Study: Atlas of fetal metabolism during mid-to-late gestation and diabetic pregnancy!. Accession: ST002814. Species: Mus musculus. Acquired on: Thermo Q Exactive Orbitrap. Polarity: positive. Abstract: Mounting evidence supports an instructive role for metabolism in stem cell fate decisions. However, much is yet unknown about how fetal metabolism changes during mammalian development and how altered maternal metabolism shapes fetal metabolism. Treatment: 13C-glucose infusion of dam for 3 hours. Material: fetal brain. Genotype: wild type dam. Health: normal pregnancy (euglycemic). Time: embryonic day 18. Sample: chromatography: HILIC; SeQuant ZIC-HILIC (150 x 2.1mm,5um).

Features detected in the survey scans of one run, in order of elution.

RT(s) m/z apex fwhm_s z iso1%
404 313.122 4.7e4 16 - -
404 212.074 4.6e4 25 - -
404 221.042 4.6e4 19 - -
404 288.137 4.4e4 22 - -
404 304.099 4.1e4 16 - -
404 422.104 3.9e4 22 - -
404 209.068 3.7e4 22 - -
404 208.078 3.4e4 19 - -
404 413.175 3.4e4 16 - -
404 283.121 3.2e4 19 - -
404 372.082 3.2e4 19 - -
404 286.106 3.0e4 16 - -
404 311.107 2.9e4 28 - -
404 200.102 2.7e4 16 - -
404 354.076 2.5e4 12 - -
404 155.042 2.5e4 22 - -
404 277.099 2.3e4 13 - -
404 193.133 2.1e4 35 - -
404 487.211 2.1e4 16 - -
404 261.137 1.9e4 13 - -
404 246.180 1.3e4 12 - -
407 120.069 1.9e5 19 - -
407 176.128 1.7e5 22 - -
407 205.118 1.7e5 19 - -
407 142.047 1.6e5 16 - -
407 233.062 1.5e5 19 1 23
407 120.079 1.4e5 19 - -
407 124.087 1.2e5 68 - -
407 358.196 1.2e5 19 1 23
407 213.084 1.2e5 16 - -
407 384.148 9.9e4 28 - -
407 120.071 8.4e4 22 - -
407 503.206 8.2e4 19 - -
407 181.033 8.2e4 12 - -
407 120.084 7.9e4 12 - -
407 411.159 7.7e4 16 - -
407 346.123 7.0e4 15 - -
407 198.042 6.8e4 19 - -
407 120.073 6.7e4 19 - -
407 232.042 6.1e4 25 - -
407 252.143 6.0e4 69 - -
407 260.171 5.7e4 22 - -
407 402.189 5.7e4 19 - -
407 120.076 5.4e4 19 - -
407 120.055 5.1e4 19 - -
407 189.106 5.1e4 28 - -
407 302.143 4.8e4 15 - -
407 301.141 4.3e4 22 - -
407 487.278 4.0e4 15 - -
407 187.107 4.0e4 19 - -
407 230.026 3.8e4 32 - -
407 382.199 3.4e4 44 - -
407 324.115 3.2e4 12 - -
407 265.084 2.7e4 19 - -
407 265.102 2.7e4 16 - -
407 502.274 2.6e4 15 - -
407 142.086 2.6e4 44 - -
407 335.104 2.6e4 16 - -
407 189.113 2.2e4 35 - -
407 208.063 1.9e4 22 - -
407 251.054 1.8e4 19 - -
407 192.099 1.8e4 12 - -
407 184.089 1.8e4 19 - -
407 165.075 1.6e4 19 - -
411 219.047 1.9e5 15 - -
411 302.133 1.9e5 19 - -
411 290.133 1.8e5 19 1 19
411 174.076 1.7e5 15 - -
411 212.128 1.6e5 35 - -
411 212.059 1.6e5 25 - -
411 213.094 1.3e5 47 - -
411 279.046 1.3e5 12 - -
411 474.160 8.4e4 9 - -
411 401.213 8.4e4 19 - -
411 173.092 7.3e4 25 - -
411 308.090 7.0e4 35 - -
411 250.085 6.5e4 15 - -
411 176.091 5.0e4 41 - -
411 441.153 4.6e4 19 - -
411 245.112 3.9e4 25 - -
411 327.102 3.6e4 15 - -
411 230.078 3.4e4 16 - -
411 268.084 3.1e4 12 - -
411 151.111 2.0e4 35 - -
411 186.123 2.0e4 35 - -
414 267.126 1.7e5 13 - -
414 268.129 1.2e5 13 - -
414 212.063 1.2e5 38 - -
414 212.013 1.2e5 25 - -
414 269.132 7.3e4 13 - -
414 148.060 6.4e4 19 - -
414 212.111 6.2e4 32 - -
414 231.097 4.8e4 19 - -
414 332.073 2.9e4 25 - -
417 745.136 1.7e5 12 - -
417 223.080 1.6e5 19 - -
417 219.133 1.3e5 16 - -
417 203.102 6.5e4 13 - -
417 240.107 5.1e4 19 - -
420 280.091 1.3e5 27 - -
420 233.112 9.5e4 16 - -
420 328.113 9.2e4 16 - -
420 144.982 7.3e4 25 - -
420 212.125 6.9e4 19 - -
423 258.144 1.9e5 15 - -
423 469.196 1.3e5 12 - -
423 247.139 1.3e5 16 - -
423 114.055 8.1e4 9 - -
423 385.152 6.2e4 12 - -
426 250.991 1.7e5 12 - -
426 261.604 1.6e5 12 - -
426 126.030 1.6e5 18 - -
426 361.086 1.5e5 15 - -
426 110.007 1.2e5 30 - -
426 86.096 1.1e5 18 - -
426 71.073 1.0e5 14 - -
426 86.060 7.9e4 50 - -
429 515.211 1.6e5 12 - -
429 98.983 1.5e5 12 - -
429 398.032 1.3e5 21 - -
432 633.152 1.8e5 14 - -
432 878.103 1.2e5 11 - -
438 90.046 1.0e5 15 - -
441 115.070 1.0e5 36 - -
441 115.050 9.7e4 39 - -
444 249.155 1.2e5 25 - -
444 325.153 1.2e5 27 - -
447 73.790 1.1e5 22 - -
447 261.143 7.9e4 18 - -
453 295.151 1.9e5 21 - -
453 101.071 1.8e5 33 - -
453 189.123 1.7e5 18 - -
453 344.166 1.1e5 15 - -
457 473.118 1.8e5 15 - -
457 123.055 1.8e5 34 - -
457 152.093 1.6e5 15 - -
457 124.087 1.1e5 179 - -
457 367.148 1.1e5 15 - -
457 77.022 4.4e4 15 - -
459 134.063 1.4e5 15 - -
459 362.131 8.1e4 12 - -
459 230.139 7.3e4 18 - -
459 252.143 5.0e4 15 - -
462 104.058 1.8e5 30 - -
462 227.113 1.0e5 15 - -
462 309.128 1.0e5 21 - -
462 266.122 8.5e4 12 - -
462 98.982 6.1e4 30 - -
465 523.145 1.7e5 18 1 38
465 616.170 1.4e5 15 - -
465 273.074 1.3e5 18 - -
465 148.108 1.2e5 33 - -
465 175.071 8.6e4 27 - -
465 291.083 6.6e4 12 - -
468 148.053 1.9e5 18 - -
468 104.085 1.5e5 12 - -
468 104.056 1.3e5 21 - -
468 183.874 1.2e5 36 - -
468 319.125 1.0e5 15 - -
468 238.044 8.8e4 33 - -
468 330.141 8.7e4 15 - -
468 128.070 6.0e4 30 - -
468 148.084 5.7e4 12 - -
471 706.209 6.5e4 15 - -
471 150.075 5.7e4 33 - -
471 130.047 5.6e4 24 - -
474 156.041 1.6e5 24 - -
474 287.136 1.5e5 24 - -
474 104.086 1.2e5 24 - -
474 185.048 1.2e5 21 - -
474 86.096 1.2e5 18 - -
474 367.064 1.2e5 15 - -
474 103.058 1.1e5 27 - -
474 367.326 9.2e4 15 - -
474 421.109 8.9e4 27 - -
474 104.077 8.4e4 24 - -
474 85.048 7.2e4 27 - -
474 89.070 4.4e4 33 - -
477 148.011 1.4e5 12 - -
477 339.141 8.3e4 21 - -
477 71.073 7.4e4 27 - -
477 91.784 7.1e4 15 - -
477 80.973 6.8e4 27 - -
477 104.062 6.6e4 36 - -
477 331.068 5.8e4 33 - -
477 514.135 5.6e4 21 - -
477 104.107 5.5e4 24 - -
477 106.089 4.8e4 18 - -
480 425.042 6.0e4 19 - -
483 389.120 1.6e5 21 - -
483 336.139 1.4e5 21 - -
483 184.272 1.2e5 33 - -
483 345.105 1.1e5 15 - -
483 274.067 1.0e5 16 - -
483 148.038 8.8e4 21 - -
483 119.089 7.4e4 597 - -
483 71.072 6.1e4 24 - -
486 222.028 1.4e5 30 - -
486 176.081 1.1e5 13 - -
486 513.137 1.1e5 33 - -
